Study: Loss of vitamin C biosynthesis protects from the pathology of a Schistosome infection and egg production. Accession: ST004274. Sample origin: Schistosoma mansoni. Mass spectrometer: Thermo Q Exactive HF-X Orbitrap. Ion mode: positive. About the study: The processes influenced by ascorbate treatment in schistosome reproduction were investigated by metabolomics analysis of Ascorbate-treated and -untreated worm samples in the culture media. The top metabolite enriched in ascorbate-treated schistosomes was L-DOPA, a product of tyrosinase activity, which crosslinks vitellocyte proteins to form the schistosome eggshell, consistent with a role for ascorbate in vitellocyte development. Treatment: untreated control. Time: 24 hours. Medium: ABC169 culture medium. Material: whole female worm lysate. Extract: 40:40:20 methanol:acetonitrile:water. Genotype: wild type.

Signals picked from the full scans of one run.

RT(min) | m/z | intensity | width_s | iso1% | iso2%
11.74 | 299.061 | 6.0e4 | 19 | - | -
11.74 | 194.153 | 5.8e4 | 10 | - | -
11.74 | 206.077 | 5.5e4 | 19 | - | -
11.76 | 212.101 | 6.1e4 | 10 | - | -
11.78 | 493.175 | 8.2e4 | 10 | - | -
11.78 | 81.070 | 7.0e4 | 28 | - | -
11.80 | 359.027 | 4.6e4 | 9 | - | -
11.82 | 88.076 | 2.4e6 | 36 | - | -
11.82 | 375.936 | 9.3e4 | 40 | - | -
11.82 | 374.902 | 8.4e4 | 35 | - | -
11.82 | 212.101 | 8.2e4 | 30 | - | -
11.82 | 281.966 | 7.3e4 | 45 | - | -
11.82 | 405.007 | 7.1e4 | 10 | - | -
11.82 | 178.122 | 6.2e4 | 37 | - | -
11.82 | 87.055 | 6.2e4 | 14 | - | -
11.84 | 74.096 | 1.7e6 | 120 | - | -
11.84 | 189.073 | 6.5e4 | 8 | - | -
11.84 | 160.060 | 6.4e4 | 19 | - | -
11.84 | 113.090 | 6.2e4 | 43 | - | -
11.84 | 280.982 | 6.0e4 | 25 | - | -
11.84 | 194.080 | 5.5e4 | 5 | - | -
11.85 | 160.901 | 1.0e5 | 7 | - | -
11.85 | 298.096 | 6.1e4 | 9 | - | -
11.85 | 76.076 | 5.7e4 | 23 | - | -
11.87 | 150.058 | 1.4e5 | 89 | - | -
11.87 | 468.853 | 6.8e4 | 28 | - | -
11.91 | 452.879 | 7.0e4 | 25 | - | -
11.93 | 331.044 | 5.4e4 | 14 | - | -
11.95 | 104.107 | 7.9e5 | 5 | - | -
11.95 | 239.105 | 4.4e5 | 5 | - | -
11.95 | 275.977 | 8.9e4 | 34 | - | -
11.95 | 141.065 | 8.8e4 | 36 | - | -
11.95 | 590.423 | 7.8e4 | 32 | - | -
11.95 | 404.174 | 7.2e4 | 9 | - | -
11.97 | 144.927 | 2.1e5 | 63 | - | -
11.97 | 390.875 | 8.6e4 | 37 | - | -
11.97 | 298.943 | 8.5e4 | 41 | - | -
11.97 | 299.977 | 6.1e4 | 25 | - | -
11.97 | 382.043 | 5.8e4 | 49 | - | -
11.97 | 178.058 | 4.6e4 | 12 | - | -
11.99 | 94.929 | 6.1e4 | 40 | - | -
11.99 | 215.102 | 5.8e4 | 14 | - | -
12.01 | 388.126 | 5.8e4 | 31 | - | -
12.03 | 385.152 | 1.2e5 | 27 | - | -
12.03 | 100.039 | 5.9e4 | 17 | - | -
12.03 | 391.282 | 4.6e4 | 38 | - | -
12.05 | 119.089 | 1.7e6 | 5 | - | -
12.05 | 111.055 | 6.6e5 | 94 | - | -
12.05 | 239.105 | 5.7e5 | 7 | - | -
12.05 | 138.054 | 3.0e5 | 5 | - | -
12.05 | 118.062 | 2.9e5 | 5 | - | -
12.05 | 175.118 | 2.2e5 | 8 | - | -
12.05 | 97.028 | 7.2e4 | 17 | - | -
12.05 | 118.065 | 6.5e4 | 10 | - | -
12.05 | 420.317 | 4.6e4 | 12 | - | -
12.07 | 186.076 | 1.1e5 | 28 | - | -
12.07 | 147.102 | 1.0e5 | 8 | - | -
12.07 | 185.092 | 1.0e5 | 38 | - | -
12.07 | 264.010 | 7.4e4 | 19 | - | -
12.07 | 123.044 | 6.5e4 | 10 | - | -
12.09 | 112.087 | 2.2e6 | 45 | - | -
12.09 | 358.199 | 6.2e5 | 15 | - | -
12.09 | 247.165 | 6.2e5 | 10 | - | -
12.09 | 191.076 | 6.1e5 | 20 | - | -
12.09 | 250.050 | 4.8e5 | 28 | - | -
12.09 | 214.090 | 4.7e5 | 20 | - | -
12.09 | 129.065 | 3.8e5 | 46 | - | -
12.09 | 212.101 | 1.4e5 | 8 | - | -
12.09 | 225.392 | 1.4e5 | 16 | - | -
12.09 | 212.088 | 1.1e5 | 7 | - | -
12.09 | 194.084 | 1.0e5 | 20 | - | -
12.09 | 130.082 | 9.8e4 | 13 | - | -
12.09 | 147.123 | 9.2e4 | 12 | - | -
12.09 | 481.014 | 9.0e4 | 21 | - | -
12.09 | 136.086 | 8.8e4 | 23 | - | -
12.09 | 211.107 | 8.7e4 | 21 | - | -
12.09 | 199.038 | 8.1e4 | 9 | - | -
12.09 | 382.043 | 7.8e4 | 9 | - | -
12.09 | 101.107 | 7.7e4 | 13 | - | -
12.09 | 156.113 | 7.5e4 | 27 | - | -
12.09 | 156.080 | 7.2e4 | 14 | - | -
12.09 | 168.068 | 6.6e4 | 10 | - | -
12.09 | 698.252 | 6.6e4 | 59 | - | -
12.11 | 207.050 | 2.2e5 | 15 | - | -
12.11 | 95.085 | 1.0e5 | 9 | - | -
12.11 | 95.049 | 6.4e4 | 7 | - | -
12.11 | 314.145 | 5.6e4 | 9 | - | -
12.11 | 165.054 | 5.1e4 | 21 | - | -
12.12 | 148.109 | 1.7e5 | 12 | - | -
12.12 | 327.079 | 1.6e5 | 20 | - | -
12.12 | 359.163 | 1.5e5 | 8 | - | -
12.12 | 385.027 | 1.4e5 | 23 | - | -
12.12 | 84.083 | 1.2e5 | 7 | - | -
12.12 | 84.082 | 1.2e5 | 6 | - | -
12.12 | 403.179 | 8.8e4 | 23 | - | -
12.12 | 85.065 | 8.3e4 | 7 | - | -
12.12 | 194.081 | 7.0e4 | 15 | - | -
12.12 | 213.094 | 6.4e4 | 15 | - | -
12.12 | 94.045 | 6.2e4 | 20 | - | -
12.12 | 151.096 | 5.3e4 | 40 | - | -
12.14 | 129.102 | 5.2e5 | 18 | - | -
12.14 | 169.094 | 2.4e5 | 14 | - | -
12.14 | 413.163 | 1.1e5 | 13 | - | -
12.14 | 212.100 | 1.1e5 | 12 | - | -
12.14 | 225.042 | 9.8e4 | 60 | - | -
12.14 | 212.152 | 9.7e4 | 16 | - | -
12.16 | 147.145 | 3.4e5 | 8 | - | -
12.16 | 130.113 | 1.3e5 | 8 | - | -
12.16 | 147.107 | 1.2e5 | 9 | - | -
12.18 | 363.046 | 2.1e5 | 20 | - | -
12.18 | 178.122 | 9.5e4 | 21 | - | -
12.18 | 465.143 | 6.7e4 | 22 | - | -
12.18 | 487.212 | 5.8e4 | 9 | - | -
12.18 | 285.068 | 5.7e4 | 13 | - | -
12.18 | 137.071 | 5.6e4 | 12 | - | -
12.18 | 157.073 | 5.3e4 | 8 | - | -
12.20 | 130.058 | 1.3e5 | 17 | - | -
12.20 | 309.125 | 8.9e4 | 10 | - | -
12.20 | 105.074 | 6.0e4 | 12 | - | -
12.22 | 147.080 | 2.9e5 | 13 | - | -
12.22 | 148.060 | 1.8e5 | 20 | - | -
12.22 | 147.126 | 9.6e4 | 8 | - | -
12.22 | 83.049 | 8.1e4 | 71 | - | -
12.24 | 102.091 | 2.3e5 | 214 | - | -
12.24 | 70.066 | 1.0e5 | 7 | - | -
12.24 | 118.083 | 8.8e4 | 14 | - | -
12.24 | 431.084 | 8.5e4 | 25 | - | -
12.24 | 502.996 | 7.3e4 | 20 | - | -
12.26 | 246.180 | 1.3e5 | 13 | - | -
12.26 | 137.045 | 9.6e4 | 14 | - | -
12.26 | 147.100 | 8.9e4 | 14 | - | -
12.26 | 214.098 | 6.3e4 | 16 | - | -
12.26 | 157.097 | 5.1e4 | 10 | - | -
12.26 | 130.091 | 4.7e4 | 10 | - | -
12.26 | 72.044 | 4.6e4 | 12 | - | -
12.28 | 223.063 | 2.6e5 | 9 | - | -
12.28 | 313.142 | 2.5e5 | 178 | - | -
12.28 | 112.075 | 1.4e5 | 22 | - | -
12.28 | 130.089 | 1.3e5 | 16 | - | -
12.28 | 121.064 | 6.6e4 | 16 | - | -
12.28 | 87.055 | 6.4e4 | 8 | - | -
12.30 | 402.178 | 2.7e5 | 193 | - | -
12.30 | 155.081 | 9.7e4 | 10 | - | -
12.30 | 87.044 | 7.8e4 | 6 | - | -
12.30 | 108.044 | 6.7e4 | 12 | - | -
12.30 | 590.424 | 5.2e4 | 12 | - | -
12.30 | 183.061 | 5.0e4 | 10 | - | -
12.30 | 202.180 | 5.0e4 | 6 | - | -
12.32 | 205.097 | 7.8e4 | 19 | - | -
12.32 | 188.070 | 7.1e4 | 8 | - | -
12.34 | 111.091 | 1.3e5 | 25 | - | -
12.35 | 104.107 | 1.7e6 | 5 | - | -
12.35 | 119.089 | 8.2e5 | 6 | - | -
12.35 | 239.105 | 4.7e5 | 5 | - | -
12.35 | 96.044 | 4.3e5 | 5 | - | -
12.35 | 127.050 | 2.5e5 | 7 | - | -
12.35 | 124.039 | 1.8e5 | 15 | - | -
12.35 | 87.091 | 1.6e5 | 29 | - | -
12.35 | 153.065 | 7.5e4 | 12 | - | -
12.41 | 160.075 | 1.8e6 | 42 | - | -
12.41 | 175.111 | 3.3e5 | 23 | - | -
12.41 | 136.021 | 1.2e5 | 7 | - | -
12.41 | 374.902 | 1.1e5 | 16 | - | -
12.41 | 213.122 | 7.9e4 | 20 | - | -
12.41 | 212.152 | 7.5e4 | 5 | - | -
12.41 | 172.152 | 7.3e4 | 6 | - | -
12.41 | 299.977 | 7.3e4 | 17 | - | -
12.41 | 81.070 | 6.9e4 | 8 | - | -
12.45 | 215.102 | 8.7e4 | 7 | - | -
12.47 | 225.393 | 1.5e5 | 49 | - | -
12.49 | 148.060 | 3.5e5 | 15 | - | -
12.49 | 110.060 | 3.1e5 | 41 | - | -
12.49 | 177.102 | 2.6e5 | 8 | - | -
12.49 | 255.097 | 2.3e5 | 16 | - | -
12.49 | 419.313 | 1.6e5 | 10 | - | -
12.49 | 281.967 | 1.6e5 | 7 | - | -
12.49 | 70.066 | 1.6e5 | 24 | - | -
12.49 | 124.058 | 1.4e5 | 9 | - | -
12.49 | 239.094 | 1.4e5 | 37 | - | -
12.49 | 180.087 | 1.2e5 | 5 | - | -
12.49 | 114.102 | 1.2e5 | 7 | - | -
12.49 | 280.983 | 9.2e4 | 12 | - | -
12.49 | 248.058 | 8.4e4 | 10 | - | -
12.51 | 386.205 | 1.8e6 | 5 | 15 | -
12.51 | 130.097 | 1.4e6 | 5 | - | -
12.51 | 158.092 | 1.4e6 | 5 | - | -
12.51 | 197.100 | 8.6e5 | 21 | - | -
12.51 | 106.050 | 7.8e5 | 12 | - | -
12.51 | 222.000 | 4.4e5 | 14 | - | -
12.51 | 214.090 | 3.7e5 | 9 | - | -
12.51 | 162.033 | 3.0e5 | 26 | - | -
12.51 | 132.065 | 2.8e5 | 29 | - | -
12.51 | 463.145 | 2.7e5 | 9 | - | -
12.51 | 109.076 | 2.6e5 | 21 | - | -
12.51 | 223.063 | 2.3e5 | 9 | - | -
12.51 | 262.200 | 2.2e5 | 17 | - | -
12.51 | 152.047 | 2.2e5 | 20 | - | -
12.51 | 100.075 | 2.0e5 | 14 | - | -
12.51 | 97.076 | 1.6e5 | 7 | - | -
12.51 | 136.075 | 1.6e5 | 12 | - | -
12.51 | 502.372 | 1.6e5 | 13 | - | -
12.51 | 185.092 | 1.4e5 | 10 | - | -
12.51 | 185.050 | 1.4e5 | 19 | - | -
12.51 | 228.195 | 1.3e5 | 17 | - | -
12.51 | 173.092 | 1.2e5 | 26 | - | -
12.51 | 173.128 | 1.2e5 | 24 | - | -
12.51 | 214.099 | 1.1e5 | 5 | - | -
12.51 | 77.827 | 6.7e4 | 21 | - | -
12.51 | 129.073 | 6.7e4 | 14 | - | -
12.53 | 225.395 | 1.9e5 | 20 | - | -
12.53 | 264.010 | 1.7e5 | 24 | - | -
12.53 | 144.023 | 1.7e5 | 13 | - | -
12.53 | 300.469 | 1.2e5 | 27 | - | -
12.53 | 246.133 | 1.0e5 | 9 | - | -
12.53 | 131.129 | 9.9e4 | 9 | - | -
12.53 | 157.108 | 9.6e4 | 17 | - | -
12.53 | 173.222 | 8.5e4 | 24 | - | -
12.53 | 590.423 | 8.4e4 | 9 | - | -
12.53 | 88.039 | 8.3e4 | 23 | - | -
12.53 | 77.850 | 7.0e4 | 9 | - | -
12.57 | 127.086 | 2.0e5 | 16 | - | -
12.59 | 175.161 | 1.4e6 | 12 | - | -
12.59 | 176.116 | 1.3e6 | 19 | 8 | 8
12.59 | 213.098 | 9.9e5 | 15 | - | -
12.59 | 175.125 | 9.3e5 | 8 | - | -
12.59 | 194.117 | 3.1e5 | 19 | - | -
12.59 | 170.128 | 2.8e5 | 8 | - | -
12.59 | 186.123 | 2.6e5 | 15 | - | -
12.59 | 175.098 | 2.5e5 | 15 | - | -
12.59 | 226.179 | 2.4e5 | 10 | - | -
12.59 | 161.078 | 2.4e5 | 16 | - | -
12.59 | 458.346 | 2.1e5 | 12 | - | -
12.59 | 195.122 | 2.0e5 | 6 | - | -
12.59 | 174.510 | 1.8e5 | 14 | - | -
12.59 | 175.731 | 1.7e5 | 13 | - | -
12.59 | 923.457 | 1.7e5 | 9 | - | -
12.59 | 159.076 | 1.7e5 | 33 | - | -
12.59 | 355.084 | 1.6e5 | 14 | - | -
12.59 | 546.398 | 1.5e5 | 19 | - | -
12.59 | 915.460 | 1.5e5 | 13 | - | -
12.59 | 118.110 | 1.5e5 | 13 | - | -
12.59 | 187.037 | 1.4e5 | 24 | - | -
12.59 | 253.095 | 1.2e5 | 14 | - | -
12.59 | 132.121 | 8.8e4 | 8 | - | -
12.61 | 74.096 | 2.4e6 | 17 | - | -
12.61 | 213.074 | 2.3e5 | 14 | - | -
12.61 | 292.196 | 1.2e5 | 5 | - | -
12.63 | 83.060 | 2.6e6 | 7 | - | -
12.63 | 113.070 | 2.5e5 | 30 | - | -
12.63 | 105.042 | 1.7e5 | 8 | - | -
12.65 | 175.123 | 1.7e6 | 16 | - | -
12.65 | 175.163 | 9.2e5 | 13 | - | -
12.65 | 175.131 | 4.9e5 | 8 | - | -
12.65 | 175.126 | 4.8e5 | 14 | - | -
12.65 | 99.055 | 3.4e5 | 13 | - | -
12.65 | 177.123 | 3.3e5 | 10 | - | -
12.65 | 219.082 | 3.1e5 | 13 | - | -
12.65 | 177.102 | 2.7e5 | 13 | - | -
12.65 | 162.112 | 2.4e5 | 8 | - | -
12.65 | 98.060 | 2.0e5 | 29 | - | -
12.65 | 235.056 | 1.9e5 | 14 | - | -
12.65 | 246.206 | 1.8e5 | 6 | - | -
12.65 | 133.060 | 1.7e5 | 15 | - | -
12.65 | 195.087 | 1.6e5 | 20 | - | -
12.65 | 147.084 | 1.3e5 | 22 | - | -
12.65 | 391.051 | 1.2e5 | 5 | - | -
12.65 | 103.086 | 8.5e4 | 16 | - | -
12.65 | 72.044 | 8.1e4 | 9 | - | -
12.67 | 130.097 | 1.9e6 | 13 | - | -
12.67 | 158.092 | 1.7e6 | 8 | - | -
12.67 | 171.112 | 1.4e6 | 21 | 9 | -
12.67 | 120.065 | 1.2e6 | 27 | - | -
12.67 | 175.076 | 1.1e6 | 8 | - | -
12.67 | 165.050 | 4.1e5 | 15 | - | -
12.67 | 182.081 | 3.7e5 | 31 | - | -
12.67 | 175.103 | 2.5e5 | 19 | - | -
12.67 | 346.330 | 2.1e5 | 12 | - | -
12.67 | 169.133 | 2.0e5 | 27 | - | -
12.67 | 111.044 | 1.9e5 | 41 | - | -
12.67 | 82.065 | 1.7e5 | 28 | - | -
12.67 | 170.092 | 1.5e5 | 41 | - | -
12.67 | 83.049 | 1.4e5 | 10 | - | -
12.67 | 198.096 | 1.2e5 | 26 | - | -
12.67 | 252.144 | 1.2e5 | 4 | - | -
12.67 | 383.216 | 1.2e5 | 19 | - | -
12.67 | 81.033 | 1.2e5 | 13 | - | -
12.67 | 177.047 | 9.1e4 | 9 | - | -
12.67 | 177.125 | 8.7e4 | 7 | - | -
12.67 | 118.110 | 8.3e4 | 7 | - | -
12.67 | 180.086 | 7.1e4 | 7 | - | -
12.67 | 116.047 | 6.3e4 | 7 | - | -
12.68 | 175.137 | 2.0e5 | 14 | - | -
12.68 | 81.045 | 9.7e4 | 13 | - | -
12.68 | 85.084 | 7.7e4 | 27 | - | -
12.72 | 177.102 | 3.3e5 | 8 | - | -
12.72 | 175.127 | 3.0e5 | 14 | - | -
12.72 | 172.096 | 5.0e4 | 9 | - | -
12.74 | 136.061 | 2.1e6 | 20 | - | -
12.74 | 171.149 | 1.5e6 | 19 | 9 | -
12.74 | 128.070 | 1.2e6 | 57 | - | -
12.74 | 175.114 | 1.0e6 | 6 | - | -
12.74 | 445.118 | 8.6e5 | 15 | - | -
12.74 | 91.054 | 4.2e5 | 13 | - | -
12.74 | 144.927 | 2.6e5 | 8 | - | -
12.74 | 385.152 | 1.6e5 | 12 | - | -
12.74 | 269.106 | 1.4e5 | 13 | - | -
12.74 | 295.102 | 1.2e5 | 8 | - | -
12.74 | 204.086 | 1.1e5 | 24 | - | -
12.74 | 194.081 | 1.0e5 | 6 | - | -
12.74 | 207.017 | 1.0e5 | 17 | - | -
12.74 | 149.071 | 9.9e4 | 14 | - | -
12.74 | 84.064 | 9.8e4 | 12 | - | -
12.74 | 175.730 | 9.1e4 | 6 | - | -
12.74 | 174.510 | 8.8e4 | 13 | - | -
12.74 | 120.080 | 8.2e4 | 14 | - | -
12.74 | 186.076 | 7.6e4 | 14 | - | -
12.74 | 148.096 | 6.8e4 | 23 | - | -
12.74 | 431.084 | 6.2e4 | 7 | - | -
12.76 | 162.075 | 5.3e5 | 31 | - | -
12.76 | 227.060 | 3.7e5 | 8 | - | -
12.76 | 144.982 | 2.8e5 | 26 | - | -
12.76 | 464.141 | 1.9e5 | 7 | - | -
12.76 | 126.102 | 1.7e5 | 27 | - | -
12.76 | 203.060 | 1.5e5 | 8 | - | -
12.76 | 100.112 | 1.5e5 | 10 | - | -
12.76 | 199.180 | 1.4e5 | 26 | - | -
12.76 | 546.398 | 1.3e5 | 26 | - | -
12.76 | 89.071 | 1.3e5 | 28 | - | -
12.76 | 160.901 | 1.2e5 | 7 | - | -
12.76 | 134.044 | 1.1e5 | 6 | - | -
12.76 | 145.097 | 1.0e5 | 13 | - | -
12.76 | 169.097 | 8.4e4 | 22 | - | -
12.76 | 156.065 | 8.1e4 | 35 | - | -
12.76 | 172.133 | 6.8e4 | 12 | - | -
12.76 | 590.424 | 6.8e4 | 14 | - | -
12.78 | 213.159 | 8.3e4 | 15 | - | -
12.78 | 88.021 | 7.3e4 | 8 | - | -
12.78 | 248.058 | 7.0e4 | 23 | - | -
12.78 | 187.107 | 5.6e4 | 15 | - | -
12.80 | 104.070 | 2.1e6 | 19 | - | -
12.80 | 193.001 | 6.6e4 | 7 | - | -
12.80 | 137.045 | 5.7e4 | 9 | - | -
12.82 | 247.166 | 2.1e5 | 21 | - | -
12.82 | 189.073 | 5.5e4 | 8 | - | -
12.82 | 76.076 | 5.2e4 | 8 | - | -
12.86 | 104.107 | 6.6e5 | 5 | - | -
12.86 | 208.169 | 2.3e5 | 7 | - | -
12.86 | 177.102 | 2.0e5 | 16 | - | -
12.86 | 414.320 | 1.5e5 | 13 | - | -
12.86 | 370.294 | 1.3e5 | 7 | - | -
12.86 | 164.091 | 1.1e5 | 31 | - | -
12.86 | 130.159 | 1.1e5 | 10 | - | -
12.86 | 202.179 | 1.1e5 | 12 | - | -
12.86 | 246.133 | 9.0e4 | 12 | - | -
12.86 | 193.133 | 8.3e4 | 32 | - | -
12.86 | 171.076 | 8.1e4 | 9 | - | -
12.88 | 340.949 | 4.6e4 | 9 | - | -
12.90 | 698.252 | 6.8e4 | 15 | - | -
12.90 | 359.027 | 5.6e4 | 10 | - | -
12.92 | 151.086 | 4.8e4 | 10 | - | -
12.94 | 430.086 | 1.4e5 | 12 | - | -
12.94 | 155.081 | 1.0e5 | 12 | - | -
12.94 | 198.123 | 9.4e4 | 17 | - | -
12.94 | 204.994 | 9.1e4 | 23 | - | -
12.94 | 197.016 | 4.9e4 | 13 | - | -
12.94 | 122.056 | 4.7e4 | 10 | - | -
12.96 | 118.064 | 5.8e4 | 14 | - | -
12.98 | 502.372 | 1.4e5 | 9 | - | -
12.98 | 508.001 | 8.0e4 | 32 | - | -
12.98 | 984.762 | 7.4e4 | 7 | - | -
13.00 | 195.087 | 1.5e5 | 23 | - | -
13.00 | 187.126 | 1.4e5 | 26 | - | -
13.00 | 309.126 | 7.5e4 | 8 | - | -
13.00 | 139.086 | 5.7e4 | 13 | - | -
13.01 | 110.071 | 1.7e6 | 7 | - | -
13.01 | 339.969 | 5.6e4 | 10 | - | -
13.03 | 171.112 | 1.2e6 | 10 | - | -
13.03 | 234.076 | 6.2e5 | 22 | - | -
13.03 | 468.853 | 1.4e5 | 10 | - | -
13.03 | 281.966 | 1.3e5 | 15 | - | -
13.03 | 129.073 | 1.1e5 | 8 | - | -
13.03 | 230.140 | 9.6e4 | 9 | - | -
13.03 | 298.096 | 8.3e4 | 7 | - | -
13.03 | 257.967 | 8.3e4 | 22 | - | -
13.03 | 405.198 | 7.1e4 | 8 | - | -
13.03 | 165.054 | 6.4e4 | 8 | - | -
13.03 | 212.152 | 6.0e4 | 29 | - | -
13.03 | 258.021 | 5.2e4 | 7 | - | -
13.03 | 84.045 | 4.9e4 | 7 | - | -
13.03 | 138.066 | 4.7e4 | 10 | - | -
13.05 | 123.055 | 2.5e6 | 10 | - | -
13.05 | 104.070 | 1.9e6 | 12 | 3 | -
13.05 | 91.054 | 4.2e5 | 20 | - | -
13.05 | 162.033 | 2.5e5 | 13 | - | -
13.05 | 175.076 | 2.1e5 | 6 | - | -
13.05 | 212.101 | 1.2e5 | 5 | - | -
13.05 | 280.983 | 1.1e5 | 10 | - | -
13.05 | 121.064 | 8.6e4 | 72 | - | -
13.05 | 81.070 | 6.6e4 | 35 | - | -
13.07 | 137.070 | 6.7e4 | 19 | - | -
